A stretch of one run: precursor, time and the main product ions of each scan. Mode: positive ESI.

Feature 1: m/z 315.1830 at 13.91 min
260.142;100 241.125;71 223.112;43 259.132;42 242.130;32 261.146;25 297.183;24 229.127;21 213.126;20 211.112;14

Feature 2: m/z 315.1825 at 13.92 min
260.141;100 241.123;75 259.134;57 223.112;54 242.128;39 229.122;28 297.188;23 211.111;23 261.146;23 195.117;16

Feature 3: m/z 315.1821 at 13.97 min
260.142;100 241.123;83 259.133;48 223.112;47 242.128;44 229.123;30 211.112;24 261.143;22 213.126;20 297.188;19

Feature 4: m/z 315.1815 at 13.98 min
260.139;100 241.121;59 259.134;34 223.112;33 242.128;31 229.123;26 261.146;20 297.184;20 213.128;16 211.111;15

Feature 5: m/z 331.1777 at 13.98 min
109.102;100 205.088;17 313.180;13 67.055;11 229.087;10 110.105;8 187.076;7 243.101;6 81.069;6 231.102;5

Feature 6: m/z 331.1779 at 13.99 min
109.101;100 205.087;15 67.054;14 313.181;13 110.104;11 229.086;9 187.076;8 243.102;7 159.081;6 81.069;6

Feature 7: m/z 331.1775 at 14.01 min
109.102;100 205.086;16 67.055;13 313.181;12 229.086;11 187.076;9 110.105;8 159.079;6 81.070;6 243.103;5

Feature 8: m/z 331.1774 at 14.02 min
109.101;100 205.086;17 67.054;14 313.178;13 229.088;10 187.075;8 110.105;8 243.101;6 231.100;6 159.081;6

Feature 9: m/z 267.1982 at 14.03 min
169.100;100 211.149;82 197.134;42 212.152;28 157.098;28 155.085;26 170.105;21 183.118;19 225.165;15 156.095;10

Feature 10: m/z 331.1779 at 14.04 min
109.102;100 205.087;18 67.054;14 313.181;13 229.088;11 110.105;9 187.076;8 243.103;7 159.080;6 81.070;6

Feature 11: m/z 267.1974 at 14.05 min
169.102;100 211.147;63 197.133;36 183.116;28 155.086;26 170.107;14 157.099;12 225.161;12 196.124;12 212.155;11

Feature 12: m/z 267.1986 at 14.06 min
169.101;100 211.149;59 197.132;38 183.116;31 155.085;26 212.152;18 170.106;17 157.102;14 156.091;14 173.133;13

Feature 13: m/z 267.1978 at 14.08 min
169.101;100 211.149;66 197.134;43 183.117;30 155.087;26 170.104;20 196.125;17 157.100;14 225.163;12 212.153;11

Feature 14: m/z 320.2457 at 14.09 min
177.091;100 211.149;64 169.101;39 267.211;27 217.126;23 159.077;22 178.095;21 159.112;19 183.116;18 191.107;18

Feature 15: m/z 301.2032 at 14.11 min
177.092;100 191.109;42 217.126;20 69.069;18 159.083;17 189.090;16 178.095;13 131.085;10 171.080;9 151.075;9

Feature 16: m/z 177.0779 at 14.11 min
131.085;100 116.064;57 91.054;56 159.080;44 144.057;38 115.055;26 129.068;16 132.090;8 141.069;8 137.059;7

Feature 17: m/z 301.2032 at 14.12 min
177.091;100 191.107;32 159.082;25 69.070;25 217.124;20 151.075;13 178.097;12 205.120;11 189.092;11 173.098;9

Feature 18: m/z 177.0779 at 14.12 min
131.087;100 91.055;83 116.062;45 159.081;41 144.057;35 141.070;21 115.055;20 129.071;16 137.061;6 92.058;5

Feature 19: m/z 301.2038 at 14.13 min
177.092;100 191.107;33 159.081;26 217.123;21 69.069;20 178.094;14 189.092;10 151.075;10 203.105;9 173.095;9

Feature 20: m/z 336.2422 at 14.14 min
177.093;100 191.104;41 217.123;23 178.092;21 245.149;17 151.076;16 189.087;15 175.073;14 69.071;14 219.140;14

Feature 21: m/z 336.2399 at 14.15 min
177.092;100 191.108;35 159.083;19 217.124;17 69.070;14 178.092;11 189.090;10 83.091;10 137.055;10 205.126;9

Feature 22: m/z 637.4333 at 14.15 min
177.092;100 301.217;86 302.220;17 178.095;13 191.107;8 245.157;6 319.228;6 217.124;5 189.093;3 151.076;3

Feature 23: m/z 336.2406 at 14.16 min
177.092;100 191.106;36 217.125;22 69.070;20 178.095;17 159.081;15 189.093;13 171.084;13 203.108;12 245.155;8

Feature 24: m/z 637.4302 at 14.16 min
177.091;100 301.218;68 302.222;15 178.094;11 191.109;8 319.228;5 245.152;5 217.122;5 189.091;4 151.077;2

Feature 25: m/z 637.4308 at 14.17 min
177.091;100 301.217;74 302.223;14 178.093;10 191.109;6 245.153;6 319.229;5 189.090;4 217.125;3 219.144;3

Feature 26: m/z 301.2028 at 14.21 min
177.091;100 191.108;32 217.122;22 159.083;20 69.070;17 189.091;15 151.074;13 178.096;12 205.122;8 203.106;7

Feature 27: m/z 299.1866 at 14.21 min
177.092;100 191.106;33 217.120;23 159.080;22 201.091;17 69.070;16 151.075;11 189.088;10 205.121;9 203.106;8

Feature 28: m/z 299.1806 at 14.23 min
177.092;100 201.091;30 191.108;28 159.077;21 217.123;20 69.069;17 189.093;15 203.108;13 243.141;11 151.074;11

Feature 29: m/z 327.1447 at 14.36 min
231.068;100 83.013;48 245.083;26 232.065;24 227.068;23 257.081;22 271.092;21 95.083;18 69.070;16 241.085;16

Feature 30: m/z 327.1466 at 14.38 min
231.067;100 271.098;38 83.013;37 227.071;32 245.082;32 69.070;27 309.151;24 257.082;24 253.086;17 241.086;15

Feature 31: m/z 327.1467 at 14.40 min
231.067;100 245.081;35 83.013;34 257.081;27 271.097;25 227.068;24 309.150;24 253.085;19 232.071;14 241.088;14

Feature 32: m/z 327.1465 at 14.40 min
231.066;100 83.013;41 245.082;34 271.098;28 69.070;26 227.071;24 257.081;23 241.086;21 309.153;17 253.090;16

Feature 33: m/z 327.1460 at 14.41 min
231.065;100 83.013;39 271.096;28 245.081;27 241.085;23 227.069;22 257.082;22 309.148;22 69.070;17 232.068;16

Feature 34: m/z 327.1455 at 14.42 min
231.065;100 83.012;36 245.081;35 271.097;26 227.072;23 69.070;23 257.082;21 267.139;20 232.071;19 309.150;19

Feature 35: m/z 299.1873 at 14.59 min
151.074;100 173.095;12 175.076;11 147.077;9 167.054;9 89.041;9 191.106;8 152.082;8 133.066;6 159.082;6

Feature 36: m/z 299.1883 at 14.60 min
151.073;100 167.050;12 177.092;11 147.080;10 217.125;10 81.068;10 89.041;10 133.067;9 243.140;9 152.074;8

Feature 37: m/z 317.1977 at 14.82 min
177.092;100 109.102;74 69.069;41 229.160;37 243.137;34 281.186;34 191.104;30 81.069;28 217.122;27 201.092;25

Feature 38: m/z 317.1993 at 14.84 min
177.091;100 109.101;53 281.188;43 69.069;41 229.158;34 299.201;26 159.079;25 217.126;23 201.091;21 253.193;20

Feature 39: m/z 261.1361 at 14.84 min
175.076;100 217.122;89 177.092;41 159.080;37 157.065;33 197.131;30 129.072;28 171.080;26 188.082;26 201.096;21

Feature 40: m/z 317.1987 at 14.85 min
177.092;100 109.101;58 69.070;48 229.160;41 281.192;36 217.122;29 299.200;25 159.082;25 243.138;23 191.109;23

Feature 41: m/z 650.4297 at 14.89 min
299.202;100 317.213;66 318.211;19 300.201;18 177.090;17 191.108;12 151.076;11 189.093;9 217.122;9 243.136;8

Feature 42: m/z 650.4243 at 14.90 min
299.203;100 317.212;66 300.205;19 177.090;17 318.218;16 151.076;13 191.106;11 243.139;8 111.117;8 334.243;8

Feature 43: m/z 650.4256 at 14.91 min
299.201;100 317.212;65 177.093;17 300.202;17 318.220;12 243.138;12 191.107;11 217.126;10 151.075;9 334.246;8

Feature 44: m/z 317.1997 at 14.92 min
177.092;100 109.102;66 69.069;38 281.191;35 229.159;33 159.080;31 243.138;25 201.089;25 271.207;24 299.202;24

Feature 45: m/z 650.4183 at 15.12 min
317.212;100 299.200;80 318.212;23 243.134;16 300.204;13 175.077;10 193.082;7 333.205;7 317.305;6 189.094;6

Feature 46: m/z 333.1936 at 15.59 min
109.102;100 315.195;57 205.088;40 231.099;39 207.100;32 245.118;29 193.088;26 247.099;23 83.084;21 153.058;19

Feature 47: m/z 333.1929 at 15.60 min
109.103;100 315.199;93 245.121;60 231.103;58 193.084;54 207.105;36 205.086;28 232.107;28 187.079;26 316.196;26

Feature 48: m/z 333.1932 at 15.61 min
109.102;100 315.197;60 231.104;35 245.120;30 207.102;27 193.085;24 205.084;23 189.092;17 69.070;16 316.200;15

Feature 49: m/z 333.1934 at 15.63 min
109.101;100 315.196;98 231.104;45 193.087;43 245.114;42 207.101;33 205.089;23 187.077;19 67.054;18 232.105;18

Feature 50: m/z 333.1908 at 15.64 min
109.101;100 315.197;86 245.121;36 231.101;35 193.088;28 207.102;25 316.198;23 205.083;20 67.055;18 285.178;18

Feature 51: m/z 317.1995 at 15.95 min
177.092;100 109.101;67 69.070;45 243.141;31 159.081;29 217.126;28 157.067;24 189.090;23 215.108;22 299.207;20

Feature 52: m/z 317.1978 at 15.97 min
177.090;100 109.101;51 69.070;42 201.091;36 243.140;26 217.127;24 157.064;23 159.080;22 175.076;21 191.108;20

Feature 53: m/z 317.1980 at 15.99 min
177.092;100 109.101;51 69.069;38 201.092;35 157.065;31 217.123;29 243.137;29 189.093;21 175.078;21 191.107;19

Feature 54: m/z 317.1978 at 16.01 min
177.091;100 109.103;44 69.071;36 243.138;32 217.122;30 201.090;29 189.089;24 159.080;21 175.074;20 215.108;20

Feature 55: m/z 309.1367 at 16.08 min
240.077;100 241.082;19 281.157;12 95.087;10 228.081;8 282.156;8 212.088;7 254.082;7 209.092;5 141.067;5

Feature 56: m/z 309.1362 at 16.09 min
240.078;100 241.083;24 281.155;21 212.082;14 282.156;12 229.082;11 95.082;11 281.205;9 211.090;7 228.074;7

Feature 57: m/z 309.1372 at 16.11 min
240.081;100 281.153;26 241.082;23 212.076;13 242.084;8 187.074;8 201.083;8 237.089;7 228.076;7 282.153;6

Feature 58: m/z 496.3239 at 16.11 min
184.077;100 104.109;49 478.364;14 124.998;9 185.071;8 107.118;7 139.064;6 181.112;5 105.104;5

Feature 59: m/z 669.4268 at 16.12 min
317.213;100 299.208;33 177.093;24 318.223;16 193.087;15 127.115;13 109.099;10 300.200;9 243.141;8 213.140;7

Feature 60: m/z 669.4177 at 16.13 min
317.211;100 299.203;23 318.217;23 177.094;18 193.087;9 243.140;7 127.109;7 175.074;7 189.090;6 300.212;6

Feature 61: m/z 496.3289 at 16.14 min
184.073;100 104.108;70 86.096;14 185.072;7 478.339;6 149.128;5 173.123;4 177.082;4 258.109;4

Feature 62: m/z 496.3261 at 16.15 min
184.074;100 104.109;67 86.096;6 313.277;5 105.110;5 478.323;5 185.096;4

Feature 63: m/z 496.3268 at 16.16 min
184.074;100 104.107;80 185.072;6 105.111;5 258.104;5 313.292;4 478.330;4 83.046;3 72.072;3 239.248;3

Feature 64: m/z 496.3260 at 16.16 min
184.075;100 104.108;76 105.108;8 258.106;6 86.100;5 185.075;4 445.283;4 313.297;3

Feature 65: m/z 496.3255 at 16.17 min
184.075;100 104.106;76 185.083;9 125.004;7 258.121;6 419.265;5 105.111;5 478.331;5 400.000;5 60.091;4

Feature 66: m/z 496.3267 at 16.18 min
184.075;100 104.108;80 478.329;9 86.095;6 478.385;6 185.079;6 105.111;6 479.356;5 258.106;4

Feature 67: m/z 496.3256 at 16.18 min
184.074;100 104.107;50 478.325;10 313.271;6 105.112;5 185.072;5 86.097;5 258.108;5 478.391;4 479.333;3

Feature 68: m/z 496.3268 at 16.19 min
184.073;100 104.107;92 258.114;10 478.321;10 86.097;9 185.076;8 258.158;4 313.343;4 166.080;4 313.287;4

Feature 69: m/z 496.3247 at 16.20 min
184.075;100 104.107;84 86.096;8 185.075;7 478.342;6 105.109;4 258.112;4 159.116;3 227.075;2 313.278;2

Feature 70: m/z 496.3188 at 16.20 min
184.073;100 104.107;82 478.327;7 86.095;5 258.112;5 105.111;4 185.077;4 284.188;3 479.338;3

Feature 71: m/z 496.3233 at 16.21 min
184.075;100 104.107;94 478.338;11 105.110;9 479.341;7 185.078;6 124.998;6 86.097;5 313.278;4

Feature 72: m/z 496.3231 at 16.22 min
184.072;100 104.107;74 105.108;7 478.337;6 185.075;5 258.115;4 86.096;4 239.242;3 479.336;3 313.304;3

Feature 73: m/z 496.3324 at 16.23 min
184.074;100 104.106;84 496.335;46 185.073;8 478.327;6 105.109;5 86.100;5 258.115;4 313.269;3 479.331;3

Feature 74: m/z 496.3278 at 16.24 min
184.075;100 104.107;71 86.102;5 478.324;5 185.077;5 125.012;4 258.116;3 184.176;3 479.342;3

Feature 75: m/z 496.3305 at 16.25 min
184.074;100 104.108;76 496.336;38 478.326;13 185.075;13 86.095;10 258.114;7 479.336;4

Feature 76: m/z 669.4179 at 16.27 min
317.214;100 318.216;33 177.090;22 127.111;21 299.200;18 281.199;7 193.081;6 319.232;6 157.068;6 289.224;6

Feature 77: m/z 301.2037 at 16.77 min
177.092;100 245.153;45 159.082;33 69.070;27 191.110;26 217.124;25 231.140;24 213.130;22 189.091;22 227.141;20

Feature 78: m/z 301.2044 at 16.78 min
177.093;100 245.154;71 159.082;53 191.106;33 217.123;29 231.142;27 69.070;26 189.090;25 173.097;20 246.159;18

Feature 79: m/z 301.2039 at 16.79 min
177.091;100 245.155;53 159.081;36 191.106;26 231.140;26 189.091;26 217.124;23 203.110;22 185.096;19 137.061;17

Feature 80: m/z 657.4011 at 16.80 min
339.194;100 341.210;67 340.197;28 497.321;23 497.807;12 357.197;9 342.213;8 358.202;7 498.312;6 496.803;6

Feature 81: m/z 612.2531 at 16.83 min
151.076;100 183.063;25 249.148;15 152.079;10 281.142;9 231.140;6 263.105;3 250.154;3 175.071;3 83.067;3

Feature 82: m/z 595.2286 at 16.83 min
151.077;100 183.064;33 152.076;27 83.050;13 281.129;8 249.208;7 183.110;7 231.147;7 166.086;6 184.069;6

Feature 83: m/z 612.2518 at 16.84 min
151.076;100 183.064;23 249.152;12 281.140;11 152.077;9 231.138;6 83.049;3 184.069;2 133.068;2

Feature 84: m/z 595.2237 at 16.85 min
151.076;100 183.068;24 152.077;12 83.049;12 249.151;10 281.138;10 231.139;8 109.064;6 249.204;6 184.065;4

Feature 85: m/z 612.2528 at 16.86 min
151.076;100 183.065;24 249.148;16 281.138;11 152.078;7 231.140;4 184.070;4 213.127;3 83.048;3

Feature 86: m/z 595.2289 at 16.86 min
151.076;100 183.064;31 152.081;13 249.150;9 231.137;8 83.050;7 281.134;6 249.207;5 297.095;5 133.063;4

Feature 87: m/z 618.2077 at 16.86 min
303.118;100 304.130;45 369.078;34 303.218;33 177.134;31 337.104;31 152.099;30 164.004;29 317.204;29

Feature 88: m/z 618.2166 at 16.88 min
618.218;100 303.120;38 369.083;19 158.067;10 304.122;9 127.133;8 272.133;8

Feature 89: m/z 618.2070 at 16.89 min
303.115;100 127.110;83 151.070;75 281.217;73 301.156;66 331.266;59

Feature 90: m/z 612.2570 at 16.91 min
151.076;100 183.065;29 249.150;13 281.139;11 152.077;10 231.138;6 109.066;3 250.162;3 83.049;3 279.110;2

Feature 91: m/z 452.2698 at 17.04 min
151.076;100 152.075;13 93.071;12 135.117;12 133.065;9 123.086;6 175.078;5 81.037;5 156.095;5 176.070;4

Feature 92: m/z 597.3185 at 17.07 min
151.075;100 225.057;20 231.137;18 249.153;16 213.130;11 133.062;11 349.190;11 152.079;9 147.085;8 83.048;7

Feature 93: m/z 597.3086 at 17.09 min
151.075;100 225.056;45 249.150;18 83.048;15 231.133;15 349.179;15 213.124;14 173.096;10 152.076;9 247.128;8

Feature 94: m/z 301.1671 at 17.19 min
229.124;100 187.110;98 161.095;85 159.083;81 173.102;74 215.142;63 147.081;51 193.099;49 142.070;47 185.097;46

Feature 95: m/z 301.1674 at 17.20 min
161.095;100 229.126;96 69.072;67 255.180;59 159.075;58 215.109;53 244.106;51 285.206;44 247.155;42 165.101;38

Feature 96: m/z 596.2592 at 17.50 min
151.076;100 249.148;29 561.241;16 231.137;11 247.140;8 83.051;6 152.079;6 562.249;6 193.086;5 213.131;4

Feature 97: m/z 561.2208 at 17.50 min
151.076;100 83.048;12 152.083;12 147.082;10 231.138;9 133.063;7 193.085;6 282.150;5 213.126;5 250.163;4

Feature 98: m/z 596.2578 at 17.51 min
151.075;100 249.149;26 561.229;11 83.047;8 152.084;7 247.133;7 191.069;7 193.090;7 231.139;6 213.129;6

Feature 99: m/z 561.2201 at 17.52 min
151.077;100 152.081;11 83.049;10 231.140;8 249.149;8 147.078;7 295.082;5 191.071;5 247.138;5 193.086;4

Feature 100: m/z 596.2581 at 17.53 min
151.075;100 249.150;31 561.229;16 152.078;10 231.136;8 247.135;7 213.123;7 193.087;7 562.232;6 83.048;5

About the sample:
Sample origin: Eremophila duttonii
Mass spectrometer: micrOTOF-Q II
Sample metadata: phylogenetic clade: h; setting: eremean; material: leaf extract
Dataset: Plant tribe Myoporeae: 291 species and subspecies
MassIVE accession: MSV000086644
